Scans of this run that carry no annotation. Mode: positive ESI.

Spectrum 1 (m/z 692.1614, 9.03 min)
87.050:30 89.065:45 99.087:29 108.091:20 115.080:29 117.096:100 133.090:50 157.127:33 175.137:59 177.116:44 233.178:36 389.256:20 447.295:26 563.376:22

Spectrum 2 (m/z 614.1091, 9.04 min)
89.067:30 117.096:100 133.092:36 175.137:57 313.203:33 331.210:31 349.187:35 355.073:39 389.252:78 447.292:74 505.337:62 523.311:25 563.376:57 581.356:34

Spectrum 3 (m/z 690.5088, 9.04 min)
87.048:34 89.065:25 99.085:42 115.079:46 117.096:100 133.092:52 157.126:45 175.137:84 177.116:52 389.255:43 447.294:29 688.104:37 688.447:55 688.781:38

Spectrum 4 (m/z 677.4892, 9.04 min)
89.066:29 99.086:43 108.091:19 115.081:40 117.096:100 133.091:66 157.127:27 175.137:67 177.115:33 233.180:29 393.213:20 447.295:19 505.337:26 637.412:21

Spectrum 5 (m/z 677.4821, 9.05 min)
87.049:30 89.065:53 99.086:37 115.079:51 117.096:100 133.090:58 144.081:20 157.126:39 175.137:52 177.116:21 233.178:26 389.250:20 447.297:22 563.374:20

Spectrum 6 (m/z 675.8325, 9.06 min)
87.049:26 89.066:32 99.086:23 115.079:30 117.095:100 133.090:59 157.126:36 175.137:95 177.118:40 233.179:34 651.430:27 653.410:21 667.426:24 673.765:23

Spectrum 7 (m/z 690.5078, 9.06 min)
99.086:54 115.079:42 117.096:100 133.091:75 157.127:35 175.137:74 177.118:29 233.179:39 389.255:41 447.292:38 563.378:33 688.105:44 688.443:54 688.781:29

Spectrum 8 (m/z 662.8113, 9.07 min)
87.049:25 89.065:23 99.084:34 108.091:23 115.079:32 117.096:100 133.089:54 157.127:31 175.137:71 177.117:28 233.178:35 421.241:24 447.298:30 659.433:25

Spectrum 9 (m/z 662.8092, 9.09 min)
87.050:38 89.065:37 103.045:37 115.081:66 117.096:100 133.090:74 157.129:45 175.137:79 177.115:36 233.179:41 389.247:37 447.290:45 505.330:41 563.379:35

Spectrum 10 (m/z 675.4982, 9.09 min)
87.049:32 89.064:24 99.086:32 117.097:100 133.091:55 157.126:48 175.137:77 177.115:25 389.253:35 447.293:43 505.335:24 621.415:24 673.436:25 673.770:25

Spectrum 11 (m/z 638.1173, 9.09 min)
87.050:42 99.086:35 103.043:33 115.080:30 117.096:100 157.126:37 175.138:60 389.254:51 447.295:58 505.335:42 563.373:40 634.754:38 635.088:55 635.421:44

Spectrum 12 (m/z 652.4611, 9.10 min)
115.080:12 117.095:29 133.090:21 157.126:14 175.137:19 177.117:11 233.178:11 389.252:11 447.295:11 649.076:11 649.429:100 649.763:89 650.098:63 650.429:23

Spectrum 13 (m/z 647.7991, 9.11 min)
87.050:33 89.065:26 99.086:33 115.080:27 117.096:100 133.090:57 157.127:32 175.137:48 177.117:35 233.178:30 389.254:26 447.291:23 505.330:23 644.755:22

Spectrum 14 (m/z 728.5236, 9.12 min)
99.086:31 108.091:29 115.079:32 117.095:94 157.126:43 175.138:100 186.129:39 233.179:46 389.252:68 447.296:67 505.335:65 563.378:58 621.420:61 679.465:41

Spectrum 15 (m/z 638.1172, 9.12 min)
115.080:30 117.096:57 133.091:34 157.127:21 175.136:40 363.166:21 389.253:23 447.295:28 505.334:25 563.378:22 634.753:100 635.087:89 635.422:79 635.757:33

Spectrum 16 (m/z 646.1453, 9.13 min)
87.050:27 99.085:27 115.080:31 117.096:100 133.090:60 157.127:37 175.137:85 177.117:29 233.177:38 389.247:20 447.294:32 505.333:23 643.171:30 643.407:24

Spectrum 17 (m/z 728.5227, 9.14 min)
87.049:28 99.086:35 117.096:100 133.091:27 157.109:36 157.125:34 175.137:72 313.201:28 389.252:65 447.296:79 505.333:67 563.378:52 621.421:41 679.461:40

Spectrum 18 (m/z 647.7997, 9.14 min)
87.050:24 99.086:52 115.080:47 117.096:100 133.091:43 157.125:34 175.138:77 233.178:38 389.252:47 447.294:48 505.338:41 563.377:35 621.420:27 625.377:23

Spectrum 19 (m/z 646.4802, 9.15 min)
89.064:27 115.080:28 117.095:100 133.091:53 157.127:35 175.136:61 233.180:53 371.242:27 389.252:46 447.294:51 505.339:43 563.377:33 643.405:32 644.755:26

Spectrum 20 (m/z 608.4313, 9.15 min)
87.051:48 108.091:42 115.080:43 117.096:68 175.137:65 233.177:37 313.200:59 371.243:39 389.254:100 447.294:85 505.336:72 563.377:74 605.404:61 605.733:44

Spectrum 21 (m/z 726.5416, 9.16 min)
87.050:30 99.085:39 115.080:33 117.096:88 133.090:47 157.127:41 175.137:100 233.178:46 389.251:58 447.297:50 505.336:38 563.378:43 621.421:36 679.461:33

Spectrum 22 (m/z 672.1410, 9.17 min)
99.086:29 103.044:37 117.096:100 133.090:28 157.126:39 175.137:71 177.117:28 447.295:29 505.334:37 649.433:31 649.764:34 669.431:72 669.933:41 670.447:30

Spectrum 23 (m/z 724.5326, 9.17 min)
87.049:23 99.086:23 115.081:35 117.096:100 133.091:41 157.127:42 175.137:80 233.178:42 313.203:20 389.252:40 447.295:51 505.336:46 563.378:36 621.423:25

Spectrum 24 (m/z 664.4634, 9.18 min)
87.049:44 115.081:43 117.096:100 133.091:36 175.138:49 233.179:31 331.211:28 389.253:61 447.295:63 491.309:35 505.337:45 563.372:28 611.363:36 621.417:44

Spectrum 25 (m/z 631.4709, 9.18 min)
89.066:36 99.085:35 115.081:39 117.095:100 133.091:54 175.137:76 233.180:57 355.072:33 389.252:73 447.289:71 505.336:47 563.372:32 621.414:38 629.410:34

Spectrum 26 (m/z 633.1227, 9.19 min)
87.051:34 99.086:42 115.081:46 117.095:100 133.091:54 157.125:33 175.137:71 233.177:39 349.185:35 389.249:55 447.293:72 505.335:76 563.378:45 621.417:41

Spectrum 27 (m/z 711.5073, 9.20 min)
87.049:26 89.064:20 99.086:41 115.079:40 117.095:100 133.090:67 144.082:21 157.125:45 175.136:68 177.117:28 233.177:55 349.187:20 653.420:22 708.461:21

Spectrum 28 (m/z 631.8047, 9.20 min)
115.080:42 117.096:100 133.091:48 175.137:72 233.177:39 389.250:57 447.291:58 505.332:63 563.374:49 621.413:35 628.715:33 629.409:38 629.744:42 630.078:33

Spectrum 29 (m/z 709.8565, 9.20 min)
87.050:39 89.065:31 99.085:50 115.080:54 117.095:100 133.090:83 157.127:65 175.137:73 177.117:42 233.179:40 393.210:24 707.468:62 707.790:71 708.126:56

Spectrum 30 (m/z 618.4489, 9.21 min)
87.050:38 99.086:30 115.081:43 117.096:100 133.091:69 157.127:30 175.137:75 233.176:44 389.252:62 421.244:35 447.293:70 479.282:31 505.338:52 563.381:30

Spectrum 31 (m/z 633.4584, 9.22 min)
99.085:40 115.079:33 117.096:100 175.138:60 233.178:43 313.201:37 331.212:34 349.189:29 389.253:69 407.228:34 447.294:75 505.334:64 563.375:54 621.416:46

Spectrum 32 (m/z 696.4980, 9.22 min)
87.050:27 89.066:32 99.085:49 115.080:42 117.096:100 133.091:74 144.081:25 157.127:41 175.136:80 177.118:26 233.180:39 389.251:21 405.247:24 693.454:30

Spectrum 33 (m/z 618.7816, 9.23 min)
115.080:45 117.096:100 175.137:70 177.117:29 186.128:30 233.179:33 313.203:35 331.213:32 389.254:51 447.296:55 479.283:30 505.335:64 537.326:29 563.379:48

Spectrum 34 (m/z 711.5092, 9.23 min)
87.049:29 89.064:31 99.085:50 115.079:37 117.095:100 133.090:69 144.082:25 157.126:46 175.136:74 233.179:41 389.253:30 447.294:32 708.128:35 708.461:48

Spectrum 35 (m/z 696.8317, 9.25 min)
87.050:38 89.066:28 99.085:45 115.080:42 117.096:100 133.091:56 144.083:26 157.126:35 175.137:84 177.116:44 233.178:35 389.251:39 491.312:26 505.332:26

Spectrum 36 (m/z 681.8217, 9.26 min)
87.050:25 89.065:30 99.085:39 115.080:39 117.096:100 133.091:53 157.127:38 175.137:73 177.117:34 233.177:40 447.288:30 667.422:24 679.111:30 679.446:48

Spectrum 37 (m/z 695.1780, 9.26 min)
87.050:36 99.085:48 117.095:100 133.091:49 157.126:45 175.137:91 177.115:44 233.179:47 389.249:33 447.294:34 505.335:37 692.779:39 693.121:43 693.449:44

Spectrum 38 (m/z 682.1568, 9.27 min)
87.050:25 99.086:36 115.079:33 117.096:100 133.091:50 157.126:37 175.137:71 177.117:26 233.179:28 389.251:22 447.291:34 505.334:22 563.380:21 679.456:22

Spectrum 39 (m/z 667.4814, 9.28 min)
87.049:35 89.065:26 99.085:35 115.080:32 117.096:100 133.091:56 157.127:42 175.137:56 233.180:40 389.251:34 391.232:25 447.292:28 505.336:24 664.440:24

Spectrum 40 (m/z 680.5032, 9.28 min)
89.066:23 99.086:29 115.081:27 117.095:100 133.090:48 157.126:34 175.138:49 177.116:26 233.178:30 389.252:25 447.292:25 505.335:20 563.379:20 677.414:18

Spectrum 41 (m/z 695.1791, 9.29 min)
115.081:23 117.096:63 133.090:41 157.126:29 175.137:43 233.178:20 389.252:23 447.294:40 505.334:32 563.375:28 621.420:28 692.781:80 693.117:100 693.455:72

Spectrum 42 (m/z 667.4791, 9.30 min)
87.049:49 89.065:42 99.085:47 115.080:53 117.096:100 133.090:60 157.127:44 175.137:91 177.117:35 233.178:40 405.248:24 419.261:27 447.296:27 505.329:35

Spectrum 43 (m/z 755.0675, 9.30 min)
99.086:35 115.080:29 117.096:100 157.108:25 157.126:40 175.137:91 186.128:26 233.178:49 389.252:41 447.294:45 505.336:44 563.376:41 621.421:34 679.464:27

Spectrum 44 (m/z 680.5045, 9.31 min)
87.050:47 117.095:94 133.090:53 157.126:45 175.137:82 389.251:40 447.295:61 505.333:60 563.374:53 621.420:44 677.410:42 678.108:66 678.442:100 678.777:54

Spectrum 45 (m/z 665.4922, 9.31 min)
89.066:38 115.081:31 117.096:100 133.090:55 157.126:49 175.136:76 177.117:35 233.179:31 389.249:34 447.295:38 505.333:35 563.377:35 663.434:31 663.769:33

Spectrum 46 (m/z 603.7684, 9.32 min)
99.085:23 117.096:43 133.088:19 157.126:25 175.138:30 313.202:20 331.212:21 389.252:40 447.293:42 505.334:37 563.376:26 600.394:100 600.731:63 601.060:27

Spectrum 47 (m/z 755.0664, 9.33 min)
99.085:33 115.080:32 117.095:100 157.125:38 175.136:87 186.128:29 233.178:49 389.252:55 447.293:67 505.336:60 563.378:60 621.418:48 679.462:43 737.500:30

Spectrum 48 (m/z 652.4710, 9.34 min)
87.050:25 99.085:33 117.096:100 133.091:37 157.126:30 175.138:63 177.116:31 389.247:29 419.263:24 447.293:33 505.335:26 621.417:24 648.942:29 649.427:33

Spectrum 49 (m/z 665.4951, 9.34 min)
87.050:38 115.080:33 117.096:100 133.090:53 175.137:60 233.180:34 389.251:43 393.212:48 447.295:50 505.334:47 563.377:33 621.419:36 663.434:76 663.773:54

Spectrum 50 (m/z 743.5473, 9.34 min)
87.049:32 99.085:38 117.096:100 133.090:35 157.126:38 175.136:78 233.178:46 389.253:43 447.294:47 505.335:38 563.376:33 621.417:29 679.458:31 737.506:27

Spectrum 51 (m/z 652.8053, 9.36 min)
87.049:38 89.064:31 99.086:33 115.079:51 117.096:100 133.090:69 157.126:41 175.136:80 233.178:48 389.253:67 447.291:67 505.335:59 563.375:53 621.415:42

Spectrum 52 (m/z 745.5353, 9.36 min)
99.085:33 117.096:100 133.091:32 157.126:38 175.137:74 186.128:32 233.178:41 389.254:41 447.293:48 505.335:49 563.378:35 621.417:40 679.460:28 737.500:36

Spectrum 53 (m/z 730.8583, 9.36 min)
87.050:39 89.065:34 99.086:51 108.091:24 115.079:48 117.095:100 133.090:63 157.127:55 175.138:95 177.116:37 233.178:63 683.423:24 727.473:41 727.808:27

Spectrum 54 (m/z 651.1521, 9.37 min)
117.096:100 157.126:49 175.136:60 233.179:42 389.251:55 447.291:79 505.332:57 563.373:43 621.418:56 648.692:45 648.762:51 648.942:50 649.091:45 649.434:44

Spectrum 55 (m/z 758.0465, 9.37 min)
99.085:34 117.096:100 157.126:34 175.136:72 186.128:42 233.179:42 389.253:76 447.293:90 505.336:78 563.378:61 621.419:60 679.460:47 737.502:49 756.504:95

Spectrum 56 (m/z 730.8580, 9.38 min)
87.050:39 89.065:24 99.086:55 108.092:32 115.080:42 117.096:100 133.090:64 157.126:35 175.137:71 177.117:34 233.179:44 727.144:25 727.480:37 728.495:20

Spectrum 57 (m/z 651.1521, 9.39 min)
115.080:35 117.096:100 133.090:37 175.137:65 389.253:66 447.290:62 505.334:58 563.376:65 621.418:38 648.692:50 648.753:75 648.938:40 649.093:72 649.429:64

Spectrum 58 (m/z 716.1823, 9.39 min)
87.050:36 89.066:39 99.086:45 115.081:40 117.096:100 133.090:62 157.127:44 175.135:62 177.117:45 233.179:43 405.249:25 447.292:24 712.800:26 713.135:23

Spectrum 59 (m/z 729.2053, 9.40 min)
87.050:38 89.066:24 99.086:36 108.090:34 115.080:42 117.096:100 133.090:74 157.126:50 175.137:77 177.116:30 233.178:52 726.808:73 727.142:75 727.476:75

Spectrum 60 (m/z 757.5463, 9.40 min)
99.086:26 115.080:29 117.096:100 157.126:25 175.137:54 186.128:22 233.179:37 389.252:42 447.296:53 505.335:54 563.378:50 621.421:46 679.459:33 737.506:34

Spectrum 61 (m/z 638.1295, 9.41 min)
115.081:26 117.096:100 133.090:39 157.125:30 175.136:56 233.178:29 363.201:26 389.252:59 447.295:64 479.284:25 505.335:53 563.379:56 621.417:38 635.414:26

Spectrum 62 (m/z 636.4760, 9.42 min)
115.080:33 117.096:100 133.091:36 157.127:34 175.136:64 233.178:34 389.255:72 447.295:77 505.339:58 563.379:42 595.370:37 621.421:41 634.087:36 634.415:54

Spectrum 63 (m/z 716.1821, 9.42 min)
87.051:41 89.066:27 99.085:43 115.080:44 117.095:100 133.090:57 144.082:24 157.126:45 175.137:58 177.117:32 233.178:38 447.294:25 505.339:27 712.802:23

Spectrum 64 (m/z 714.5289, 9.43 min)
89.065:38 99.085:44 115.080:34 117.096:100 133.090:55 144.081:27 157.127:51 175.137:87 177.116:41 233.177:36 711.440:27 712.132:36 712.460:44 712.802:32

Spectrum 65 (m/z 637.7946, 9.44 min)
115.080:47 117.096:100 133.091:40 175.137:71 233.177:42 305.160:36 389.253:75 447.293:97 505.335:81 563.377:58 621.419:61 634.417:87 634.753:69 635.087:45

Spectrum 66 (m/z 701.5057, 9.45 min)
87.049:27 89.065:23 99.085:30 115.080:26 117.095:100 133.091:44 157.128:31 175.137:60 177.117:32 233.178:32 405.248:24 698.458:67 698.955:43 699.459:24

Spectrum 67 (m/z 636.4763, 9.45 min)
117.095:77 175.136:46 233.179:24 313.199:22 331.211:25 363.203:23 389.254:58 447.293:56 505.337:54 563.377:32 621.418:32 634.081:100 634.418:100 634.754:68

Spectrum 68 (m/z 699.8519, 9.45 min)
89.066:36 99.085:37 115.080:40 117.095:100 133.090:65 157.127:41 175.137:84 177.117:39 233.180:34 447.286:30 505.334:36 696.726:32 697.447:36 698.123:39

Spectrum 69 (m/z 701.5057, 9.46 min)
89.064:28 99.086:32 117.096:100 133.089:40 157.128:33 175.137:55 177.116:21 233.179:24 389.252:20 447.293:28 563.378:21 621.419:22 679.464:19 698.458:44

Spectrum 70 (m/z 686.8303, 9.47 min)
89.065:32 99.085:52 115.081:43 117.096:100 133.091:63 157.126:56 175.137:94 177.117:39 233.179:45 637.414:31 683.446:56 683.786:34 684.969:32 685.210:36

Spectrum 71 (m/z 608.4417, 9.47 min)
87.050:35 115.080:34 117.096:100 157.126:35 175.137:73 233.179:26 313.202:30 389.254:66 391.233:38 447.296:93 449.275:34 505.337:58 563.377:61 565.356:31

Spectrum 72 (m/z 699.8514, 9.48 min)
87.051:38 99.086:55 115.080:35 117.096:100 133.090:65 157.126:40 175.138:68 177.115:36 233.179:42 447.292:44 505.336:33 697.449:83 697.792:96 698.126:79

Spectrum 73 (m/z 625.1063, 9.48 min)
117.095:30 133.090:20 157.109:16 175.137:34 186.128:16 233.177:20 371.242:17 389.253:37 447.295:34 505.335:31 563.378:25 621.418:24 622.028:100 623.032:22

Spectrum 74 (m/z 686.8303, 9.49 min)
87.050:29 89.065:26 99.086:44 115.080:27 117.096:100 133.090:35 157.127:33 175.136:59 177.117:29 233.178:28 447.291:25 505.334:26 683.446:26 685.217:26

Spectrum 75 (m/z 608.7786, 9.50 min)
117.095:87 157.107:30 175.136:73 233.176:32 313.201:35 333.192:31 389.253:81 391.230:36 447.295:100 449.275:37 505.336:59 507.318:33 563.377:44 565.355:33

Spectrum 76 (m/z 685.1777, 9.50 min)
99.085:51 115.081:36 117.095:100 133.090:48 157.127:51 175.137:97 389.254:44 393.212:36 447.292:42 505.335:40 563.374:38 682.777:40 683.116:58 683.443:75

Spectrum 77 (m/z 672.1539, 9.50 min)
87.049:32 99.085:35 115.079:36 117.096:100 133.091:50 157.126:26 175.137:77 419.260:28 447.293:28 477.300:34 505.336:28 651.430:26 669.112:28 669.438:38

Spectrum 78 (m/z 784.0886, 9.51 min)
117.095:71 157.125:30 175.136:58 233.179:39 389.252:44 447.294:55 505.338:50 563.378:46 621.418:48 679.459:38 780.850:75 781.184:100 781.518:78 781.853:37

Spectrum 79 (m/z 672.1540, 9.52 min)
99.085:39 115.080:51 117.096:100 133.091:55 157.126:42 175.137:69 177.117:31 233.177:34 389.251:36 447.292:40 505.330:44 563.375:35 621.414:27 669.436:40

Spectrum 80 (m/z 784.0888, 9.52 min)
117.096:88 157.126:42 175.137:79 233.179:45 389.253:65 447.295:74 505.337:71 563.377:71 621.419:54 679.462:47 780.848:82 781.184:100 781.520:71 781.853:39

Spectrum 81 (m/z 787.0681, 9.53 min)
117.096:90 157.108:43 157.126:36 175.137:77 186.128:48 233.177:39 389.254:82 447.296:100 505.337:94 563.380:89 621.419:78 679.462:63 737.503:58 785.534:39

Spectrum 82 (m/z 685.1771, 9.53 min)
99.085:28 117.095:80 133.090:37 157.126:30 175.137:59 233.178:32 389.252:42 447.294:44 505.333:49 563.379:36 621.420:38 682.781:92 683.115:100 683.448:85

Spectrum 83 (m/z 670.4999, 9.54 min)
99.086:49 115.080:45 117.096:100 133.091:54 157.127:52 175.137:93 177.116:43 389.249:43 447.288:56 505.330:46 621.418:43 668.103:59 668.437:65 668.777:53

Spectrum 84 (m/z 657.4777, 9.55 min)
89.064:30 99.085:48 115.080:37 117.096:100 133.091:63 157.126:51 175.137:62 233.180:41 389.254:38 447.293:34 505.335:40 535.344:27 563.379:33 654.104:29

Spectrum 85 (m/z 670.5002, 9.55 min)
87.050:38 117.095:100 133.090:36 157.127:44 175.137:63 233.178:35 389.251:70 447.290:77 505.335:60 563.374:38 621.416:45 668.105:55 668.440:84 668.774:58

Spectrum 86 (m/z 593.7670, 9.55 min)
117.096:66 133.090:36 157.108:39 175.136:63 347.206:37 371.244:43 389.251:83 405.250:44 447.296:100 475.311:51 505.333:61 563.377:64 579.375:36 591.387:51

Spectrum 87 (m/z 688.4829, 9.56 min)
99.085:36 117.095:100 157.126:32 175.136:62 389.252:78 393.210:52 440.269:33 447.292:69 469.289:35 505.333:54 563.378:74 621.419:49 625.378:37 679.461:42

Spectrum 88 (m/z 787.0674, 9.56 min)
117.096:86 157.108:49 157.126:38 175.137:78 186.129:45 233.178:40 389.252:68 447.294:100 505.336:90 563.376:77 621.418:75 679.462:46 737.502:51 785.531:85

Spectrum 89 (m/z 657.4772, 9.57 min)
87.049:33 99.086:36 115.080:46 117.096:100 133.091:42 157.126:35 175.138:81 389.251:50 447.295:54 505.336:61 563.378:43 595.369:38 621.421:34 654.428:35

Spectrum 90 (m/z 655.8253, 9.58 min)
87.050:31 117.096:100 133.090:40 157.127:52 175.138:67 233.179:45 389.253:58 447.296:71 505.335:63 563.378:55 621.420:53 653.421:82 653.762:48 654.100:37

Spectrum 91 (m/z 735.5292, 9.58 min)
87.050:27 99.085:39 115.081:44 117.096:100 133.091:47 144.082:24 157.126:38 175.137:76 177.117:34 233.178:35 447.291:21 579.368:22 732.154:24 732.484:37

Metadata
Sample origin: Mus musculus
Instrument: impact
Study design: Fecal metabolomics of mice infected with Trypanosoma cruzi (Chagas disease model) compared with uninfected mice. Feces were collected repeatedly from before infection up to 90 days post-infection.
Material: feces
Time: day 7 post-infection
Latitude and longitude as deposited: 32.84 N, 117.26 W
Infection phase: post
Method: LC-MS C18 positive ESI, maXis Impact
Extract: 50% methanol
Treatment: Trypanosoma cruzi infection (CL+Luc)
Health: Chagas disease (infected)
MassIVE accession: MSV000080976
